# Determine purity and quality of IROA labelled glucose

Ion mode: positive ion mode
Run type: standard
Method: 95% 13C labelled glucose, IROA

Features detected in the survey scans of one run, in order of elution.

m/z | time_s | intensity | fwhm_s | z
142.009 | 111 | 2.0e5 | 8 | -
142.962 | 111 | 1.4e6 | 134 | -
260.111 | 111 | 6.0e5 | 4 | -
163.123 | 111 | 2.5e5 | 3 | -
332.279 | 111 | 2.2e5 | 20 | -
140.082 | 111 | 1.7e5 | 5 | -
88.024 | 111 | 1.9e6 | 2 | -
105.070 | 111 | 2.4e5 | 4 | -
169.086 | 111 | 1.6e5 | 2 | -
84.960 | 112 | 7.0e5 | 168 | -
140.951 | 112 | 6.6e5 | 196 | -
81.015 | 112 | 2.3e5 | 3 | -
133.055 | 112 | 2.3e5 | 7 | -
238.128 | 112 | 2.0e5 | 2 | -
170.973 | 112 | 5.6e5 | 154 | -
141.964 | 112 | 2.9e5 | 3 | -
220.118 | 112 | 2.5e5 | 4 | -
118.968 | 112 | 2.2e5 | 14 | -
116.972 | 112 | 4.7e5 | 109 | -
133.064 | 112 | 4.1e5 | 8 | -
373.098 | 112 | 2.6e5 | 153 | -
205.195 | 112 | 1.8e5 | 2 | -
437.346 | 113 | 2.4e5 | 3 | -
89.020 | 113 | 2.2e5 | 3 | -
107.071 | 113 | 2.2e5 | 6 | -
102.018 | 113 | 1.9e5 | 2 | -
299.123 | 113 | 6.0e5 | 5 | -
298.120 | 113 | 3.2e5 | 4 | -
151.546 | 113 | 3.0e5 | 9 | -
153.058 | 113 | 2.6e5 | 13 | -
130.532 | 113 | 2.4e5 | 3 | -
137.964 | 113 | 1.9e5 | 3 | -
129.979 | 113 | 1.7e5 | 3 | -
215.164 | 113 | 2.5e5 | 21 | -
129.959 | 113 | 2.3e5 | 23 | -
133.075 | 113 | 2.1e5 | 2 | -
88.024 | 114 | 1.9e6 | 4 | -
204.544 | 114 | 2.7e5 | 11 | -
152.528 | 114 | 2.1e5 | 9 | -
223.988 | 114 | 1.7e6 | 171 | -
99.014 | 114 | 3.8e5 | 15 | -
188.995 | 114 | 2.9e5 | 15 | -
185.989 | 114 | 2.4e5 | 17 | -
141.954 | 114 | 2.7e5 | 4 | -
148.085 | 114 | 2.5e5 | 7 | -
130.982 | 114 | 2.4e5 | 5 | -
98.014 | 114 | 8.1e5 | 116 | -
130.068 | 114 | 5.2e5 | 3 | -
125.964 | 114 | 4.9e5 | 12 | -
237.118 | 114 | 2.5e5 | 3 | -
120.533 | 114 | 1.9e5 | 2 | -
143.959 | 115 | 1.6e6 | 151 | -
141.964 | 115 | 2.9e5 | 2 | -
190.144 | 115 | 2.7e5 | 3 | -
282.037 | 115 | 2.5e5 | 29 | -
121.526 | 115 | 1.9e5 | 3 | -
125.961 | 115 | 2.1e5 | 6 | -
90.074 | 115 | 7.4e5 | 4 | -
122.060 | 115 | 2.2e5 | 5 | -
177.055 | 115 | 1.5e5 | 2 | -
94.046 | 116 | 2.1e5 | 3 | -
141.953 | 116 | 2.7e5 | 34 | -
104.107 | 116 | 2.3e5 | 10 | -
70.013 | 116 | 2.3e6 | 172 | -
120.024 | 116 | 1.8e6 | 220 | -
230.169 | 116 | 4.1e5 | 13 | -
100.033 | 116 | 1.8e5 | 2 | -
231.173 | 117 | 1.2e6 | 21 | -
116.053 | 117 | 7.2e5 | 10 | -
167.056 | 117 | 3.5e5 | 154 | -
153.959 | 117 | 2.8e5 | 16 | -
174.549 | 117 | 1.7e5 | 3 | -
151.119 | 117 | 1.6e5 | 4 | -
113.042 | 117 | 1.6e5 | 3 | -
593.158 | 117 | 2.9e5 | 50 | -
133.043 | 117 | 2.2e5 | 6 | -
163.036 | 117 | 2.0e5 | 3 | -
162.057 | 117 | 2.0e5 | 4 | -
133.064 | 117 | 4.4e5 | 6 | -
141.964 | 117 | 3.3e5 | 8 | -
89.034 | 117 | 3.1e5 | 7 | -
148.085 | 117 | 2.9e5 | 4 | -
130.068 | 118 | 5.8e5 | 4 | -
144.957 | 118 | 3.7e5 | 116 | -
89.065 | 118 | 2.2e5 | 5 | -
159.138 | 118 | 2.0e5 | 21 | -
209.083 | 118 | 1.8e5 | 3 | -
161.003 | 118 | 2.0e5 | 4 | -
178.002 | 118 | 1.7e5 | 3 | -
97.102 | 119 | 2.0e5 | 4 | -
141.941 | 119 | 1.9e5 | 4 | -
227.087 | 119 | 1.9e5 | 4 | -
372.101 | 119 | 3.9e5 | 169 | -
99.014 | 119 | 3.5e5 | 2 | -
133.055 | 119 | 2.4e5 | 5 | -
140.962 | 120 | 1.8e6 | 135 | -
151.050 | 120 | 3.1e5 | 22 | -
270.040 | 120 | 2.1e5 | 12 | -
217.960 | 120 | 2.0e5 | 4 | -
229.216 | 120 | 2.0e5 | 7 | -
336.150 | 120 | 1.9e5 | 4 | -
199.180 | 120 | 1.8e5 | 4 | -
226.084 | 120 | 1.1e6 | 4 | -
178.991 | 120 | 4.5e5 | 237 | -
160.970 | 120 | 3.7e5 | 113 | -
153.058 | 120 | 2.4e5 | 12 | -
158.972 | 120 | 8.1e5 | 142 | -
142.991 | 120 | 3.3e5 | 103 | -
99.014 | 121 | 4.0e5 | 3 | -
151.064 | 121 | 3.8e5 | 98 | -
141.020 | 121 | 2.4e5 | 12 | -
85.029 | 121 | 2.3e5 | 5 | -
148.085 | 121 | 2.1e5 | 3 | -
77.999 | 121 | 1.9e5 | 4 | -
267.883 | 121 | 2.2e5 | 7 | -
116.534 | 121 | 2.1e5 | 25 | -
208.097 | 122 | 9.2e5 | 20 | -
125.964 | 122 | 5.0e5 | 5 | -
214.138 | 122 | 4.9e5 | 147 | -
207.093 | 122 | 4.0e5 | 13 | -
176.073 | 122 | 2.3e5 | 7 | -
128.971 | 122 | 2.0e5 | 6 | -
105.070 | 122 | 2.1e5 | 11 | -
107.071 | 122 | 1.8e5 | 4 | -
161.970 | 123 | 1.5e6 | 153 | -
145.955 | 123 | 7.0e5 | 122 | -
133.064 | 123 | 4.2e5 | 3 | -
125.961 | 123 | 2.0e5 | 2 | -
149.102 | 123 | 1.5e6 | 4 | -
147.065 | 123 | 2.8e5 | 11 | -
162.057 | 123 | 2.1e5 | 7 | -
176.985 | 123 | 3.3e5 | 108 | -
114.965 | 123 | 2.9e5 | 34 | -
104.107 | 123 | 2.3e5 | 4 | -
96.531 | 123 | 2.1e5 | 3 | -
157.159 | 123 | 2.0e5 | 4 | -
148.098 | 123 | 5.1e5 | 4 | -
133.055 | 124 | 2.6e5 | 5 | -
141.954 | 124 | 2.6e5 | 2 | -
178.002 | 124 | 1.7e5 | 4 | -
81.015 | 124 | 2.2e5 | 4 | -
209.153 | 124 | 2.1e5 | 3 | -
124.076 | 124 | 2.1e5 | 3 | -
193.159 | 124 | 2.0e5 | 11 | -
244.111 | 124 | 1.7e5 | 3 | -
163.965 | 124 | 6.7e5 | 130 | -
139.988 | 124 | 5.6e5 | 129 | -
151.546 | 124 | 3.1e5 | 20 | -
148.073 | 124 | 3.0e5 | 34 | -
264.026 | 124 | 2.7e5 | 5 | -
174.984 | 124 | 2.4e5 | 132 | -
100.033 | 124 | 2.4e5 | 10 | -
331.916 | 124 | 1.9e5 | 9 | -
285.021 | 124 | 1.9e5 | 3 | -
171.174 | 124 | 1.8e5 | 3 | -
163.035 | 125 | 2.5e5 | 6 | -
147.080 | 125 | 2.2e5 | 5 | -
190.090 | 125 | 2.0e5 | 8 | -
282.013 | 125 | 2.0e5 | 2 | -
208.154 | 125 | 1.4e6 | 4 | -
130.068 | 125 | 5.0e5 | 3 | -
148.085 | 125 | 2.3e5 | 4 | -
130.040 | 125 | 2.1e5 | 6 | -
133.064 | 125 | 3.7e5 | 2 | -
141.964 | 125 | 3.1e5 | 2 | -
151.089 | 125 | 2.3e5 | 14 | -
437.346 | 125 | 2.1e5 | 12 | -
162.967 | 126 | 3.1e5 | 106 | -
199.180 | 126 | 2.1e5 | 4 | -
179.040 | 126 | 2.0e5 | 8 | -
128.951 | 126 | 2.1e6 | 217 | -
75.045 | 126 | 8.5e5 | 198 | -
91.055 | 126 | 7.7e5 | 253 | -
125.964 | 126 | 4.6e5 | 3 | -
188.979 | 126 | 2.6e5 | 102 | -
171.085 | 126 | 2.4e5 | 39 | -
107.071 | 126 | 2.2e5 | 2 | -
87.027 | 126 | 2.0e5 | 5 | -
124.040 | 126 | 1.6e5 | 5 | -
130.068 | 126 | 4.7e5 | 2 | -
120.533 | 126 | 2.5e5 | 11 | -
105.046 | 126 | 2.3e5 | 18 | -
217.960 | 126 | 1.7e5 | 3 | -
151.049 | 127 | 2.4e5 | 2 | -
102.128 | 127 | 2.1e5 | 2 | -
130.982 | 127 | 2.0e5 | 4 | -
133.064 | 127 | 3.6e5 | 2 | -
100.040 | 127 | 3.3e5 | 3 | -
141.964 | 127 | 2.7e5 | 4 | -
151.065 | 127 | 2.2e5 | 2 | -
99.014 | 127 | 4.8e5 | 13 | -
79.520 | 127 | 4.5e5 | 82 | -
133.076 | 128 | 2.4e5 | 2 | -
162.002 | 128 | 2.0e5 | 6 | -
229.216 | 128 | 1.7e5 | 13 | -
96.961 | 128 | 1.6e5 | 2 | -
192.116 | 128 | 1.7e6 | 4 | -
185.165 | 128 | 4.1e5 | 4 | -
191.112 | 128 | 3.7e5 | 4 | -
270.040 | 128 | 2.3e5 | 5 | -
89.065 | 128 | 2.1e5 | 3 | -
285.020 | 128 | 2.0e5 | 1 | -
77.999 | 128 | 1.8e5 | 4 | -
215.101 | 128 | 4.9e5 | 4 | -
165.049 | 128 | 2.3e5 | 3 | -
293.044 | 128 | 2.2e5 | 3 | -
151.119 | 128 | 1.5e5 | 1 | -
146.961 | 129 | 4.7e5 | 163 | -
141.953 | 129 | 2.7e5 | 16 | -
130.068 | 129 | 4.5e5 | 2 | -
94.046 | 130 | 2.4e5 | 8 | -
105.070 | 130 | 2.3e5 | 4 | -
97.102 | 130 | 2.2e5 | 13 | -
298.604 | 130 | 2.1e5 | 7 | -
157.159 | 130 | 2.0e5 | 3 | -
178.002 | 130 | 1.7e5 | 4 | -
125.964 | 130 | 5.0e5 | 94 | -
217.960 | 130 | 2.1e5 | 2 | -
120.533 | 130 | 1.8e5 | 3 | -
143.143 | 130 | 1.7e5 | 4 | -
217.159 | 130 | 1.7e5 | 3 | -
437.346 | 130 | 2.4e5 | 16 | -
104.050 | 130 | 2.1e5 | 2 | -
143.963 | 130 | 2.0e5 | 5 | -
130.068 | 131 | 4.3e5 | 3 | -
185.190 | 131 | 2.0e5 | 6 | -
199.180 | 131 | 1.8e5 | 3 | -
185.983 | 131 | 5.4e5 | 141 | -
139.039 | 131 | 4.0e5 | 197 | -
113.986 | 131 | 1.8e5 | 16 | -
190.080 | 131 | 1.8e5 | 3 | -
130.068 | 132 | 4.5e5 | 3 | -
188.995 | 132 | 2.1e5 | 5 | -
88.024 | 132 | 2.1e6 | 16 | -
133.064 | 132 | 3.9e5 | 3 | -
151.049 | 132 | 2.4e5 | 12 | -
179.040 | 132 | 2.2e5 | 5 | -
97.065 | 132 | 2.1e5 | 12 | -
176.101 | 132 | 2.1e5 | 14 | -
124.076 | 132 | 2.0e5 | 6 | -
149.117 | 132 | 2.0e5 | 3 | -
83.537 | 132 | 1.7e5 | 6 | -
331.916 | 132 | 1.6e5 | 3 | -
131.064 | 132 | 5.0e5 | 9 | -
148.085 | 132 | 2.2e5 | 4 | -
176.073 | 132 | 1.8e5 | 4 | -
204.544 | 132 | 2.7e5 | 13 | -
171.174 | 132 | 1.7e5 | 3 | -
163.035 | 133 | 2.2e5 | 14 | -
157.159 | 133 | 1.9e5 | 3 | -
178.002 | 133 | 1.7e5 | 8 | -
299.106 | 133 | 2.6e5 | 6 | -
209.063 | 133 | 1.7e5 | 7 | -
141.964 | 134 | 2.8e5 | 6 | -
132.067 | 134 | 2.4e5 | 2 | -
129.979 | 134 | 1.7e5 | 1 | -
88.024 | 134 | 1.6e6 | 1 | -
208.138 | 134 | 5.1e5 | 4 | -
133.064 | 134 | 3.7e5 | 3 | -
207.135 | 134 | 2.6e5 | 3 | -
124.040 | 134 | 2.0e5 | 6 | -
638.216 | 134 | 1.9e5 | 5 | -
193.159 | 135 | 1.9e5 | 22 | -
147.086 | 135 | 3.8e5 | 4 | -
83.050 | 135 | 2.0e5 | 6 | -
282.037 | 135 | 1.8e5 | 3 | -
143.071 | 135 | 1.7e5 | 3 | -
264.026 | 135 | 2.3e5 | 47 | -
209.153 | 135 | 2.0e5 | 3 | -
83.038 | 136 | 1.9e5 | 2 | -
141.983 | 136 | 1.8e5 | 4 | -
194.111 | 136 | 2.1e5 | 14 | -
197.075 | 136 | 1.8e5 | 4 | -
171.085 | 136 | 1.9e5 | 8 | -
195.135 | 137 | 6.7e5 | 4 | -
141.964 | 137 | 2.6e5 | 5 | -
150.083 | 137 | 1.8e5 | 4 | -
331.916 | 137 | 1.6e5 | 2 | -
133.064 | 137 | 3.6e5 | 3 | -
194.131 | 137 | 3.2e5 | 4 | -
161.012 | 137 | 2.5e5 | 139 | -
150.527 | 137 | 2.3e5 | 10 | -
104.034 | 137 | 2.1e5 | 6 | -
77.999 | 137 | 1.9e5 | 6 | -
84.045 | 137 | 1.7e5 | 2 | -
185.190 | 137 | 1.7e5 | 3 | -
180.990 | 137 | 1.3e6 | 184 | -
130.008 | 138 | 1.2e6 | 388 | -
126.972 | 138 | 3.0e5 | 121 | -
153.959 | 138 | 2.3e5 | 50 | -
87.027 | 138 | 1.6e5 | 3 | -
133.018 | 138 | 1.5e5 | 2 | -
129.102 | 138 | 1.7e5 | 3 | -
163.998 | 139 | 1.6e5 | 3 | -
116.107 | 139 | 1.7e5 | 11 | -
129.959 | 139 | 1.8e5 | 6 | -
117.935 | 139 | 1.7e5 | 5 | -
133.064 | 140 | 3.3e5 | 5 | -
114.965 | 140 | 2.8e5 | 27 | -
638.216 | 140 | 2.0e5 | 7 | -
114.962 | 140 | 2.0e5 | 10 | -
146.982 | 140 | 1.6e5 | 3 | -
199.206 | 140 | 1.6e5 | 6 | -
83.537 | 140 | 1.9e5 | 7 | -
96.531 | 140 | 1.7e5 | 3 | -
96.961 | 140 | 1.7e5 | 17 | -
136.039 | 141 | 1.7e5 | 3 | -
114.966 | 141 | 3.1e5 | 26 | -
179.040 | 142 | 1.6e5 | 3 | -
104.050 | 142 | 1.6e5 | 3 | -
88.024 | 142 | 1.9e6 | 10 | -
148.073 | 142 | 2.1e5 | 7 | -
89.034 | 142 | 2.0e5 | 3 | -
182.977 | 142 | 1.6e5 | 3 | -
190.993 | 142 | 1.5e5 | 2 | -
143.071 | 142 | 1.5e5 | 4 | -
130.050 | 142 | 1.6e5 | 8 | -
197.075 | 142 | 1.6e5 | 4 | -
148.085 | 142 | 1.6e5 | 6 | -
270.040 | 143 | 2.2e5 | 21 | -
199.180 | 143 | 1.8e5 | 5 | -
126.990 | 143 | 1.6e5 | 2 | -
142.009 | 143 | 1.9e5 | 7 | -
77.999 | 143 | 1.7e5 | 3 | -
133.064 | 143 | 3.3e5 | 3 | -
117.935 | 143 | 1.6e5 | 4 | -
89.108 | 144 | 1.9e5 | 11 | -
151.049 | 144 | 1.9e5 | 2 | -
141.020 | 144 | 1.7e5 | 3 | -
104.107 | 144 | 2.5e5 | 28 | -
136.073 | 144 | 1.8e5 | 5 | -
87.027 | 144 | 1.6e5 | 5 | -
175.050 | 145 | 2.2e5 | 9 | -
147.080 | 145 | 1.9e5 | 6 | -
120.533 | 145 | 1.6e5 | 3 | -
519.140 | 145 | 1.6e5 | 6 | -
202.116 | 145 | 1.5e5 | 4 | -
299.106 | 145 | 1.8e5 | 2 | -
104.034 | 145 | 2.2e5 | 2 | -
112.018 | 145 | 2.2e5 | 8 | -
163.070 | 145 | 2.0e5 | 5 | -
190.090 | 145 | 1.7e5 | 4 | -
143.143 | 146 | 2.2e5 | 28 | -
142.967 | 146 | 1.6e5 | 3 | -
183.175 | 146 | 1.6e5 | 6 | -
301.132 | 146 | 1.5e5 | 4 | -
183.989 | 146 | 1.1e6 | 189 | -
99.014 | 146 | 3.6e5 | 23 | -
155.993 | 146 | 2.0e5 | 3 | -
85.029 | 146 | 1.9e5 | 13 | -
152.528 | 146 | 1.7e5 | 4 | -
141.964 | 146 | 2.4e5 | 4 | -
179.040 | 146 | 1.9e5 | 3 | -
170.488 | 146 | 1.7e5 | 2 | -
89.020 | 146 | 1.6e5 | 1 | -
148.085 | 146 | 1.6e5 | 3 | -
181.988 | 147 | 6.6e5 | 137 | -
133.064 | 147 | 3.2e5 | 4 | -
239.162 | 147 | 2.9e5 | 140 | -
245.188 | 147 | 1.9e5 | 4 | -
185.190 | 147 | 1.9e5 | 10 | -
213.044 | 147 | 1.7e5 | 3 | -
130.068 | 147 | 3.0e5 | 28 | -
638.216 | 147 | 2.1e5 | 4 | -
190.993 | 147 | 2.1e5 | 4 | -
129.979 | 147 | 1.9e5 | 13 | -
282.037 | 147 | 1.7e5 | 6 | -
88.024 | 147 | 1.9e6 | 8 | -
312.126 | 148 | 5.9e5 | 5 | -
335.202 | 148 | 3.0e5 | 5 | -
311.123 | 148 | 2.9e5 | 4 | -
196.557 | 148 | 2.2e5 | 11 | -
212.094 | 148 | 1.6e5 | 4 | -
246.192 | 148 | 4.7e5 | 5 | -
137.090 | 148 | 2.6e5 | 5 | -
223.116 | 148 | 2.0e5 | 4 | -
96.531 | 148 | 1.8e5 | 6 | -
167.029 | 148 | 1.7e5 | 2 | -
84.045 | 148 | 1.6e5 | 6 | -
141.953 | 148 | 1.6e5 | 2 | -
142.009 | 148 | 1.5e5 | 3 | -
97.065 | 149 | 2.0e5 | 3 | -
712.235 | 149 | 1.9e5 | 3 | -
91.025 | 149 | 1.9e5 | 10 | -
188.995 | 149 | 1.8e5 | 10 | -
136.073 | 149 | 1.9e5 | 3 | -
104.034 | 149 | 1.9e5 | 7 | -
141.953 | 149 | 1.9e5 | 13 | -
201.008 | 149 | 1.7e5 | 8 | -
262.165 | 149 | 1.7e5 | 8 | -
163.070 | 149 | 1.7e5 | 3 | -
290.045 | 149 | 1.6e5 | 4 | -
187.964 | 149 | 1.6e5 | 3 | -
182.977 | 149 | 1.5e5 | 3 | -
183.986 | 150 | 3.3e5 | 104 | -
141.964 | 150 | 2.6e5 | 5 | -
89.034 | 150 | 2.0e5 | 9 | -
186.981 | 150 | 1.6e6 | 154 | -
89.051 | 150 | 2.3e5 | 5 | -
164.115 | 150 | 1.8e5 | 4 | -
